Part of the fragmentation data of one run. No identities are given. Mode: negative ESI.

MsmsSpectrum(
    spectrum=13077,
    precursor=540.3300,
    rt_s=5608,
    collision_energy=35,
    peak_mz=np.array([480.381]),
    intensity=np.array([100])
)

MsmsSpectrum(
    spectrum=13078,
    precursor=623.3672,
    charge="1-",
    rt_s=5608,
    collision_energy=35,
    peak_mz=np.array([480.419, 578.604, 605.376]),
    intensity=np.array([100, 10, 5])
)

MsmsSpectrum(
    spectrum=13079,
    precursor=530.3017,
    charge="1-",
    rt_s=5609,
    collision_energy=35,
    peak_mz=np.array([242.214, 480.428, 488.452, 494.273, 512.519]),
    intensity=np.array([4, 100, 5, 9, 5])
)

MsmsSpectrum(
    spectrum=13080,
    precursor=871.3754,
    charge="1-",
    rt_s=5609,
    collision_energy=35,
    peak_mz=np.array([399.201, 430.729, 472.335, 564.241, 581.519, 604.309, 624.408, 651.619, 662.481, 674.225, 682.460, 773.834, 794.315, 799.533, 812.575, 828.404, 853.904, 854.790]),
    intensity=np.array([46, 30, 100, 95, 36, 32, 45, 25, 33, 21, 25, 19, 61, 80, 69, 35, 43, 96])
)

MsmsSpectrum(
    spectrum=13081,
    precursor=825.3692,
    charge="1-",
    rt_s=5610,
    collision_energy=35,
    peak_mz=np.array([269.034, 270.161, 431.353, 443.130, 545.167, 546.317, 563.293, 564.339, 675.606, 693.510, 694.468, 780.293]),
    intensity=np.array([100, 18, 5, 6, 16, 8, 38, 8, 4, 36, 18, 5])
)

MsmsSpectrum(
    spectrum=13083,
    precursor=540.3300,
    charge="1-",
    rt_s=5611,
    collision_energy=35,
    peak_mz=np.array([480.379]),
    intensity=np.array([100])
)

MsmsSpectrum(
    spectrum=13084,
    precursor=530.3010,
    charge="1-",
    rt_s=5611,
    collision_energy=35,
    peak_mz=np.array([480.448, 512.166]),
    intensity=np.array([100, 8])
)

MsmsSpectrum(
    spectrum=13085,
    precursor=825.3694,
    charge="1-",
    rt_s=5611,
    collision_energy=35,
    peak_mz=np.array([269.023, 270.168, 311.088, 443.271, 545.382, 563.273, 564.357, 693.508, 694.453]),
    intensity=np.array([100, 17, 14, 6, 15, 37, 10, 32, 25])
)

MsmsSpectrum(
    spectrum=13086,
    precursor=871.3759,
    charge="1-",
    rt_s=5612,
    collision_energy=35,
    peak_mz=np.array([377.457, 469.211, 470.042, 513.094, 523.287, 530.312, 600.517, 610.403, 648.073, 709.712, 710.501, 726.238, 728.701, 736.472, 820.682, 827.189, 850.462, 854.804]),
    intensity=np.array([16, 63, 49, 21, 37, 67, 39, 61, 63, 20, 33, 14, 38, 51, 47, 23, 63, 100])
)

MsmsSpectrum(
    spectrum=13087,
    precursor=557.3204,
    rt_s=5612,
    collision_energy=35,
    peak_mz=np.array([205.216, 234.221, 241.148, 348.253, 445.417, 452.900, 480.424, 498.998, 503.682, 507.524, 511.390, 521.432, 538.889]),
    intensity=np.array([6, 4, 13, 5, 8, 4, 100, 9, 5, 10, 17, 6, 17])
)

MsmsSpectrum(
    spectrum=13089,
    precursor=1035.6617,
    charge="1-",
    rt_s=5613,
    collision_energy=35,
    peak_mz=np.array([431.253, 665.274, 725.389, 770.256, 1027.465]),
    intensity=np.array([100, 35, 69, 78, 38])
)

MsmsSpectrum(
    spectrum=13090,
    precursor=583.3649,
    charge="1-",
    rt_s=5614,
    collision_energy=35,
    peak_mz=np.array([309.193, 335.402, 365.200, 391.210, 409.475, 454.321, 463.541, 480.412, 481.331, 497.249, 506.479, 522.450, 523.589, 537.334, 539.553, 540.527, 564.850, 565.858]),
    intensity=np.array([40, 93, 29, 23, 78, 23, 26, 30, 46, 35, 100, 36, 36, 26, 51, 24, 26, 77])
)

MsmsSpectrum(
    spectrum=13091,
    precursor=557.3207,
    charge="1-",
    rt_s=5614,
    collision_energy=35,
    peak_mz=np.array([352.336, 359.714, 410.015, 432.149, 447.285, 448.085, 480.314, 480.950, 482.815, 494.839, 496.426, 506.869, 507.541, 511.282, 513.467, 521.276, 538.680, 539.551]),
    intensity=np.array([5, 5, 5, 6, 16, 6, 100, 7, 5, 8, 7, 5, 8, 41, 33, 6, 23, 15])
)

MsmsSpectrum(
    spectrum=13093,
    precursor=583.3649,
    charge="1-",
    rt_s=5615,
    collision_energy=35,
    peak_mz=np.array([267.736, 328.184, 331.834, 336.085, 346.216, 354.204, 374.398, 379.174, 391.682, 419.161, 480.286, 483.247, 499.466, 525.940, 538.419, 540.596, 548.433, 567.503]),
    intensity=np.array([11, 8, 15, 11, 100, 8, 14, 11, 20, 8, 44, 16, 11, 10, 16, 12, 10, 13])
)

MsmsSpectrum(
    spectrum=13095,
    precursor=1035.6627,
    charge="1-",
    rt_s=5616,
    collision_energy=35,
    peak_mz=np.array([760.635, 779.588, 971.225, 991.894, 1009.571, 1022.586]),
    intensity=np.array([100, 37, 50, 31, 24, 34])
)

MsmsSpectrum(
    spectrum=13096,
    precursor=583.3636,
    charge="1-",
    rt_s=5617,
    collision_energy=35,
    peak_mz=np.array([257.153, 299.277, 335.126, 353.297, 391.013, 407.387, 409.468, 445.409, 480.369, 481.578, 497.380, 506.242, 512.614, 521.538, 539.575, 540.224, 541.472, 565.191]),
    intensity=np.array([23, 22, 92, 19, 32, 17, 24, 15, 19, 25, 34, 50, 14, 100, 58, 16, 51, 43])
)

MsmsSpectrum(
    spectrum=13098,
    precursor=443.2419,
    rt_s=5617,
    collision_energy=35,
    peak_mz=np.array([213.164, 243.123, 259.030, 275.256, 289.182, 293.015, 315.243, 337.181, 353.405, 354.174, 355.257, 360.306, 374.307, 387.297, 399.250, 406.865, 410.366, 425.268]),
    intensity=np.array([19, 29, 9, 14, 14, 18, 13, 11, 48, 10, 14, 16, 20, 100, 82, 20, 20, 91])
)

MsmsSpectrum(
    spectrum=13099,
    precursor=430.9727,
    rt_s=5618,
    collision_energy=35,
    peak_mz=np.array([153.117, 168.992, 268.990, 281.127, 303.310, 312.334, 322.283, 340.373, 343.313, 356.373, 368.250, 375.080, 385.851, 387.397, 397.652, 399.377, 402.382, 415.105]),
    intensity=np.array([10, 63, 19, 100, 18, 11, 13, 32, 17, 31, 28, 10, 15, 19, 11, 32, 25, 12])
)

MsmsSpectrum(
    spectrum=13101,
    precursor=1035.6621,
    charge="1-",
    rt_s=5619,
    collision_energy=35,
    peak_mz=np.array([301.325, 504.258, 573.479, 708.403, 749.124, 793.860, 824.428, 900.693, 944.242, 951.030]),
    intensity=np.array([39, 100, 22, 26, 32, 50, 39, 46, 55, 20])
)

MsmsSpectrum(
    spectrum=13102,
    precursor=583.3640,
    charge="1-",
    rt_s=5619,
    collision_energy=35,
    peak_mz=np.array([272.950, 312.386, 317.982, 342.044, 346.150, 354.232, 409.472, 444.543, 456.528, 480.177, 482.294, 526.128, 538.365, 541.259, 542.544, 552.784, 565.483, 566.366]),
    intensity=np.array([10, 7, 10, 13, 100, 9, 8, 7, 11, 60, 24, 13, 41, 7, 19, 7, 8, 51])
)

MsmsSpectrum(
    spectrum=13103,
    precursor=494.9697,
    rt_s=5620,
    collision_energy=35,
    peak_mz=np.array([431.099, 456.419]),
    intensity=np.array([100, 4])
)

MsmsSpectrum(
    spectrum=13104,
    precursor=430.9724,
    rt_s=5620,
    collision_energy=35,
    peak_mz=np.array([168.904, 209.067, 230.987, 241.123, 269.244, 281.031, 295.097, 300.891, 307.211, 338.939, 340.220, 370.856, 385.207, 387.282, 389.122, 410.985, 412.407, 413.323]),
    intensity=np.array([29, 7, 13, 9, 24, 100, 7, 11, 10, 13, 7, 12, 23, 26, 9, 12, 67, 65])
)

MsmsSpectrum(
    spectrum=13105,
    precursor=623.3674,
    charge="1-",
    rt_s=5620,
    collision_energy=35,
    peak_mz=np.array([376.307, 480.426, 481.492, 540.337, 578.164, 605.581, 606.323]),
    intensity=np.array([4, 100, 38, 25, 7, 9, 11])
)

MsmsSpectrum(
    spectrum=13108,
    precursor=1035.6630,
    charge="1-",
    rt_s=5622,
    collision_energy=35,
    peak_mz=np.array([486.509, 689.730, 705.573, 706.470, 729.834, 872.333, 949.549, 954.556, 992.573]),
    intensity=np.array([24, 46, 36, 37, 100, 22, 41, 92, 38])
)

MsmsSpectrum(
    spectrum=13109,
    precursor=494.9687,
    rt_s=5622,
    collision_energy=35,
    peak_mz=np.array([431.053, 456.258, 457.748, 477.162]),
    intensity=np.array([100, 7, 4, 4])
)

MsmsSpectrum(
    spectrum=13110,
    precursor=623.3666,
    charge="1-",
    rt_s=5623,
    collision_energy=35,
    peak_mz=np.array([255.209, 477.343, 480.451, 481.523, 504.108, 540.288, 562.955, 568.447, 580.462, 588.288, 606.372]),
    intensity=np.array([12, 5, 100, 48, 4, 14, 4, 6, 6, 5, 7])
)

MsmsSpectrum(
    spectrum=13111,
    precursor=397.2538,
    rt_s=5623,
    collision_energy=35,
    peak_mz=np.array([123.081, 231.197, 279.227, 313.324, 343.226, 353.290, 355.123, 379.161, 379.976, 382.126]),
    intensity=np.array([5, 6, 6, 9, 34, 43, 11, 100, 8, 7])
)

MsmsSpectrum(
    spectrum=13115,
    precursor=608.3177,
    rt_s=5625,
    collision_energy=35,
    peak_mz=np.array([194.027, 340.043, 434.331, 443.180, 444.192, 446.487, 487.073, 488.113, 495.818, 504.417, 520.555, 533.186, 548.457, 562.035, 562.917, 572.654, 589.544, 593.372]),
    intensity=np.array([23, 15, 18, 73, 100, 14, 44, 24, 25, 23, 24, 12, 30, 11, 11, 28, 31, 17])
)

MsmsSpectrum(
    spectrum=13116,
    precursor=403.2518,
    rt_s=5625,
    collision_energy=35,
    peak_mz=np.array([149.017, 199.206, 218.103, 229.045, 245.195, 287.200, 289.011, 323.290, 339.417, 341.282, 347.070, 357.303, 358.792, 362.679, 369.276, 380.747, 385.216, 387.411]),
    intensity=np.array([6, 4, 5, 4, 7, 6, 6, 4, 29, 10, 5, 21, 12, 7, 5, 5, 100, 49])
)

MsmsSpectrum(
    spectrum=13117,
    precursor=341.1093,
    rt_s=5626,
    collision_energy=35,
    peak_mz=np.array([112.902, 130.935, 142.972, 149.134, 179.115, 183.173, 186.124, 208.218, 248.898, 276.814, 279.233, 294.305, 295.151, 295.795, 297.204, 322.175, 323.289, 325.369]),
    intensity=np.array([12, 6, 11, 13, 65, 4, 5, 7, 5, 5, 4, 10, 8, 4, 50, 16, 100, 11])
)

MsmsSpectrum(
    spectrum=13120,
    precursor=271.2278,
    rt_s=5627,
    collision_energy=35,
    peak_mz=np.array([225.231, 227.239, 235.196, 253.284]),
    intensity=np.array([67, 21, 22, 100])
)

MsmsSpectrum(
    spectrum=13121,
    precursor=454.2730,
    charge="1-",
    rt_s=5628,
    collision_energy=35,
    peak_mz=np.array([408.364, 423.520, 436.050]),
    intensity=np.array([100, 4, 5])
)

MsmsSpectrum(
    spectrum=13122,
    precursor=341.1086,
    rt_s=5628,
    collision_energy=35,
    peak_mz=np.array([112.960, 118.984, 142.988, 148.829, 152.841, 160.960, 172.078, 179.094, 189.018, 245.215, 261.178, 279.250, 281.270, 294.956, 297.222, 305.175, 310.947, 324.203]),
    intensity=np.array([12, 28, 30, 5, 6, 5, 6, 100, 13, 9, 6, 19, 8, 11, 85, 9, 8, 27])
)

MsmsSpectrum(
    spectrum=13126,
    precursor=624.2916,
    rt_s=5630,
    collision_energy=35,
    peak_mz=np.array([255.197, 480.372, 481.389, 579.304, 606.712]),
    intensity=np.array([9, 100, 21, 5, 8])
)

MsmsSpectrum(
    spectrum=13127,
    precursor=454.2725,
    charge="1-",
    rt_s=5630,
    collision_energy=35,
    peak_mz=np.array([408.343]),
    intensity=np.array([100])
)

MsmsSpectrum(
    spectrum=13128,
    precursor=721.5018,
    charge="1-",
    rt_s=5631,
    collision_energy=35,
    peak_mz=np.array([255.302, 391.283, 465.164, 483.526, 519.311, 541.776, 616.966, 674.586, 675.903, 677.328, 703.223, 705.262]),
    intensity=np.array([100, 20, 10, 16, 11, 6, 6, 5, 4, 5, 6, 6])
)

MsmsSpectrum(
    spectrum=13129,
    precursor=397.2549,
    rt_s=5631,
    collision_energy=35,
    peak_mz=np.array([162.125, 195.008, 214.862, 259.135, 284.103, 289.049, 293.281, 325.310, 329.268, 343.339, 351.273, 353.215, 354.096, 355.321, 361.028, 369.666, 379.282, 379.943]),
    intensity=np.array([7, 23, 8, 10, 10, 6, 9, 78, 13, 100, 24, 89, 7, 21, 13, 9, 58, 20])
)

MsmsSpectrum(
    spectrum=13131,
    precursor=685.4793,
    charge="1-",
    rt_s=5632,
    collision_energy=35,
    peak_mz=np.array([255.273, 405.427, 414.963, 417.947, 423.269, 473.768, 491.017, 503.462, 584.204, 613.318, 614.439, 625.387, 626.669, 639.436, 645.077, 649.276, 667.823, 668.476]),
    intensity=np.array([100, 8, 8, 13, 45, 6, 6, 15, 5, 8, 5, 11, 4, 6, 4, 12, 24, 8])
)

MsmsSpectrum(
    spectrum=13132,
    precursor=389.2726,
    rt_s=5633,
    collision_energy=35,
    peak_mz=np.array([371.336, 372.340, 373.304]),
    intensity=np.array([100, 8, 9])
)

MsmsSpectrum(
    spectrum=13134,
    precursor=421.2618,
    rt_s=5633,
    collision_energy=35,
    peak_mz=np.array([211.024, 275.260, 291.122, 317.031, 325.387, 339.284, 341.336, 352.957, 355.261, 357.241, 361.010, 362.306, 363.334, 375.050, 375.929, 377.361, 391.313, 403.359]),
    intensity=np.array([10, 12, 9, 15, 11, 25, 15, 16, 12, 24, 15, 10, 12, 48, 18, 28, 14, 100])
)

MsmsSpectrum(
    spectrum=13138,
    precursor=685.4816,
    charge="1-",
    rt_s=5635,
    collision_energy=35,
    peak_mz=np.array([255.267, 279.262, 423.488, 499.152, 589.460, 605.569, 668.318]),
    intensity=np.array([24, 100, 18, 5, 8, 4, 6])
)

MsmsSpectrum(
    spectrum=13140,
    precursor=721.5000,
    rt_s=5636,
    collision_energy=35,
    peak_mz=np.array([255.291, 377.092, 391.264, 465.552, 483.312, 531.601, 538.593, 662.082, 677.375, 703.582]),
    intensity=np.array([100, 5, 26, 9, 7, 5, 5, 5, 7, 5])
)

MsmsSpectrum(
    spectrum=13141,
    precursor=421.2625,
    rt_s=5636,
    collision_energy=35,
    peak_mz=np.array([179.144, 217.044, 240.959, 257.121, 259.214, 261.071, 291.995, 331.968, 333.411, 339.006, 349.340, 353.101, 374.978, 376.093, 377.221, 378.845, 403.275, 404.052]),
    intensity=np.array([13, 10, 10, 12, 11, 11, 10, 12, 12, 10, 55, 19, 46, 11, 53, 36, 100, 20])
)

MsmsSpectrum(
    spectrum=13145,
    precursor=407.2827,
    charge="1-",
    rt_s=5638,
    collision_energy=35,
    peak_mz=np.array([343.392, 389.367]),
    intensity=np.array([8, 100])
)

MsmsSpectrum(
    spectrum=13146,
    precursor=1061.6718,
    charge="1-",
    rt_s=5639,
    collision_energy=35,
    peak_mz=np.array([393.177, 533.232, 541.252, 673.843, 730.600, 733.507, 964.250, 971.568, 997.540, 999.605, 1014.880, 1016.179, 1040.966]),
    intensity=np.array([19, 16, 65, 52, 39, 29, 32, 34, 100, 60, 6, 76, 17])
)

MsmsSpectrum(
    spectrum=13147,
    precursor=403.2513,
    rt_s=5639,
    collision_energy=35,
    peak_mz=np.array([152.959, 213.004, 245.310, 271.174, 272.951, 275.240, 290.028, 312.748, 328.229, 339.290, 346.354, 357.429, 359.346, 360.345, 372.093, 385.193, 387.371, 388.027]),
    intensity=np.array([14, 10, 6, 6, 9, 7, 10, 5, 7, 13, 10, 36, 100, 6, 6, 63, 92, 6])
)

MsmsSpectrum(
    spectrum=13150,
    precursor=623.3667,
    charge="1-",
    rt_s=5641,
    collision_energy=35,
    peak_mz=np.array([255.314, 480.393, 569.471, 577.186, 579.614, 604.968]),
    intensity=np.array([5, 100, 5, 18, 11, 4])
)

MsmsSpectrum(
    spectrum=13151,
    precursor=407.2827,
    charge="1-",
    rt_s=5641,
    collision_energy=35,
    peak_mz=np.array([343.298, 389.345]),
    intensity=np.array([9, 100])
)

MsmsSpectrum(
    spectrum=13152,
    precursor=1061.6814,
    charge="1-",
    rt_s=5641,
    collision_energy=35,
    peak_mz=np.array([566.109, 723.741, 729.567, 1014.773, 1017.910, 1024.855, 1046.483]),
    intensity=np.array([18, 20, 14, 100, 86, 73, 16])
)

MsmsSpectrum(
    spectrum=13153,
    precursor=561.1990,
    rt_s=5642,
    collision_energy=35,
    peak_mz=np.array([309.281, 329.933, 377.059, 381.011, 467.504, 480.311, 491.111, 493.284, 507.560, 513.790, 514.788, 515.435, 516.588, 517.195, 524.356, 525.579, 533.456, 543.345]),
    intensity=np.array([8, 9, 8, 18, 12, 7, 9, 31, 14, 13, 48, 67, 19, 21, 17, 16, 22, 100])
)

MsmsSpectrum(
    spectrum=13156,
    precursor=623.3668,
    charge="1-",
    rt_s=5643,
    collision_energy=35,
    peak_mz=np.array([255.104, 369.228, 422.298, 478.126, 480.411, 549.449, 554.581, 561.547, 564.570, 577.204, 577.906, 603.314, 606.560, 616.753]),
    intensity=np.array([5, 9, 7, 4, 100, 6, 4, 5, 7, 6, 7, 5, 4, 7])
)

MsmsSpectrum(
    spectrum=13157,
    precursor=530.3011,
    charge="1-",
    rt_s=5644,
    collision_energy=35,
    peak_mz=np.array([480.447, 512.256]),
    intensity=np.array([100, 18])
)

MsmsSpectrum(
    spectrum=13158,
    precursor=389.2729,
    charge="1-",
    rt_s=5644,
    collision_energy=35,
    peak_mz=np.array([371.307, 372.382, 373.382]),
    intensity=np.array([100, 13, 11])
)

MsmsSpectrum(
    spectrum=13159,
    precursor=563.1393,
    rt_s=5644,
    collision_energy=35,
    peak_mz=np.array([269.107, 311.207, 413.216, 431.233, 443.192]),
    intensity=np.array([100, 6, 8, 22, 7])
)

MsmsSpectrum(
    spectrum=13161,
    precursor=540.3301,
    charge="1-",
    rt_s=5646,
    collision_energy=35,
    peak_mz=np.array([480.376]),
    intensity=np.array([100])
)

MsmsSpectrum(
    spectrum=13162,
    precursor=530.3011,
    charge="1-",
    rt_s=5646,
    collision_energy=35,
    peak_mz=np.array([480.385, 483.884, 494.466, 511.826]),
    intensity=np.array([100, 8, 9, 8])
)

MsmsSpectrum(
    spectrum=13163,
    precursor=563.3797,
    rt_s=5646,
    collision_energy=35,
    peak_mz=np.array([269.138, 270.157, 391.241, 413.347, 431.234, 443.457, 517.216]),
    intensity=np.array([100, 8, 6, 6, 17, 4, 11])
)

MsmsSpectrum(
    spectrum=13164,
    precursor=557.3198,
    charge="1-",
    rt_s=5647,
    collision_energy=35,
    peak_mz=np.array([283.118, 301.007, 327.383, 387.444, 410.967, 440.391, 456.470, 479.882, 480.538, 485.749, 497.422, 507.484, 513.177, 521.297, 528.916, 538.369, 539.379, 549.361]),
    intensity=np.array([14, 11, 16, 7, 12, 19, 9, 21, 100, 14, 12, 59, 18, 10, 18, 29, 43, 7])
)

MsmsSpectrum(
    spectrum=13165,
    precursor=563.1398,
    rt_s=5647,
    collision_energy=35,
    peak_mz=np.array([269.116, 413.115, 431.117, 443.204, 517.407]),
    intensity=np.array([100, 5, 25, 8, 4])
)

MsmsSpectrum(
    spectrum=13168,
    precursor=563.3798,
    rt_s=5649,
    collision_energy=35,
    peak_mz=np.array([269.066, 270.175, 425.370, 431.099, 432.159, 443.399, 517.365, 519.189]),
    intensity=np.array([100, 8, 5, 24, 4, 4, 7, 5])
)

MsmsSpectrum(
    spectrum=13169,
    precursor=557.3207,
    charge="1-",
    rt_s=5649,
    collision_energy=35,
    peak_mz=np.array([228.055, 357.391, 365.135, 401.370, 477.576, 480.390, 495.456, 505.602, 506.852, 507.454, 510.311, 511.137, 520.026, 521.551, 522.700, 529.228, 539.493, 540.398]),
    intensity=np.array([14, 25, 13, 34, 18, 69, 23, 19, 43, 68, 20, 25, 24, 16, 15, 18, 100, 33])
)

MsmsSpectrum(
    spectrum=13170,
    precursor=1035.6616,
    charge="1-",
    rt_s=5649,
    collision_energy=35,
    peak_mz=np.array([832.361, 885.191, 950.792, 989.302, 997.685, 1012.083, 1013.448, 1017.187]),
    intensity=np.array([38, 13, 48, 29, 28, 25, 39, 100])
)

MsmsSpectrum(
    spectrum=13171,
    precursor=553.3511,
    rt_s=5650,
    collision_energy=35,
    peak_mz=np.array([214.236, 222.806, 302.256, 310.331, 354.001, 369.399, 399.451, 407.362, 425.365, 495.260, 508.147, 509.309, 510.027, 520.399, 521.475, 528.081, 535.375, 536.309]),
    intensity=np.array([21, 24, 15, 11, 11, 11, 13, 59, 37, 55, 30, 63, 13, 22, 27, 28, 100, 47])
)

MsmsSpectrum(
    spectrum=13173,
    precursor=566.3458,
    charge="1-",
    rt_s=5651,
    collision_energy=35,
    peak_mz=np.array([506.462, 507.387]),
    intensity=np.array([14, 100])
)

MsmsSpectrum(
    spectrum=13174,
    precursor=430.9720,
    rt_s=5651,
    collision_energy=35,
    peak_mz=np.array([152.900, 169.041, 255.198, 272.207, 281.020, 329.780, 339.300, 341.325, 342.177, 344.262, 359.396, 385.333, 386.222, 395.223, 403.306, 413.430, 414.406, 423.412]),
    intensity=np.array([11, 100, 18, 14, 49, 13, 19, 14, 10, 12, 13, 11, 18, 20, 15, 39, 28, 10])
)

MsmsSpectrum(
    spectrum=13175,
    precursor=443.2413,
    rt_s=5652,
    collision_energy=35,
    peak_mz=np.array([243.152, 271.032, 293.139, 307.325, 325.270, 337.200, 351.395, 353.422, 355.347, 369.316, 373.662, 386.313, 387.324, 389.260, 397.087, 399.154, 408.118, 424.932]),
    intensity=np.array([27, 34, 42, 39, 34, 22, 25, 33, 23, 88, 24, 24, 100, 45, 43, 79, 16, 75])
)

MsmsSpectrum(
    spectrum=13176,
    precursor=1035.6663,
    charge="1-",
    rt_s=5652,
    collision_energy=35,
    peak_mz=np.array([733.456, 820.985, 874.002, 962.686, 991.777, 999.400, 1013.415]),
    intensity=np.array([41, 85, 15, 25, 37, 70, 100])
)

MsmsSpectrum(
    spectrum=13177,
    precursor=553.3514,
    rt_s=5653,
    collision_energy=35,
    peak_mz=np.array([222.050, 298.013, 337.356, 370.430, 382.128, 425.157, 437.495, 457.164, 477.305, 480.416, 507.468, 508.223, 509.469, 517.393, 519.626, 526.368, 535.506, 536.116]),
    intensity=np.array([18, 28, 32, 59, 28, 41, 41, 12, 42, 14, 47, 57, 59, 14, 13, 59, 100, 18])
)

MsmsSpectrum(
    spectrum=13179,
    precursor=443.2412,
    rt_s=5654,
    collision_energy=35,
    peak_mz=np.array([175.909, 261.175, 293.140, 324.268, 341.276, 345.295, 353.326, 355.415, 365.701, 369.399, 371.410, 381.174, 387.443, 395.347, 397.218, 398.852, 407.447, 425.315]),
    intensity=np.array([12, 9, 78, 7, 14, 7, 61, 8, 11, 100, 18, 28, 40, 7, 38, 41, 22, 64])
)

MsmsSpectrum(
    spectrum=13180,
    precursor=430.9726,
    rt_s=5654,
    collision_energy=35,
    peak_mz=np.array([168.944, 177.082, 230.833, 261.128, 269.113, 279.159, 281.079, 325.256, 339.273, 342.309, 367.268, 371.393, 388.402, 403.252, 411.131, 412.434, 413.311, 415.133]),
    intensity=np.array([40, 9, 14, 9, 11, 23, 53, 7, 16, 7, 8, 7, 8, 11, 9, 35, 100, 10])
)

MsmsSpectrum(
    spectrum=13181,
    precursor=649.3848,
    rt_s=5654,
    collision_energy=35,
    peak_mz=np.array([401.409, 506.406, 571.296, 589.230, 603.388, 605.302, 606.486, 614.305]),
    intensity=np.array([5, 36, 5, 4, 10, 100, 7, 4])
)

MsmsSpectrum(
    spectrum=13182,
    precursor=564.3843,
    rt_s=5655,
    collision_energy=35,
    peak_mz=np.array([219.027, 269.126, 270.053, 271.313, 390.133, 431.237, 432.336, 433.321, 437.340, 444.419, 472.527, 478.384, 481.351, 496.480, 504.287, 518.238, 528.214, 546.180]),
    intensity=np.array([8, 41, 100, 13, 7, 6, 21, 11, 7, 14, 7, 6, 8, 10, 37, 26, 13, 12])
)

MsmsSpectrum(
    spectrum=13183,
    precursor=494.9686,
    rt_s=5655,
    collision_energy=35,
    peak_mz=np.array([431.050, 458.360, 476.444]),
    intensity=np.array([100, 5, 5])
)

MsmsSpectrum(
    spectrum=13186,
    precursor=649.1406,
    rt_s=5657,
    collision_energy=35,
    peak_mz=np.array([369.249, 424.061, 438.390, 464.561, 506.378, 535.389, 537.561, 545.395, 561.427, 591.824, 594.659, 595.635, 603.178, 605.148, 616.018, 630.560, 631.381, 641.115]),
    intensity=np.array([15, 8, 13, 10, 74, 8, 9, 12, 8, 10, 16, 35, 15, 100, 14, 29, 21, 8])
)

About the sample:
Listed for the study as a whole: Petroselinum crispum, blank sample
MS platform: LTQ-FT (Thermo Fisher Scientific)
Sample: treatment: cultivation shelf grown; cultivar: Paramount; organism: Petroselinum crispum
Study: LC-MS analysis of parsley
Accession: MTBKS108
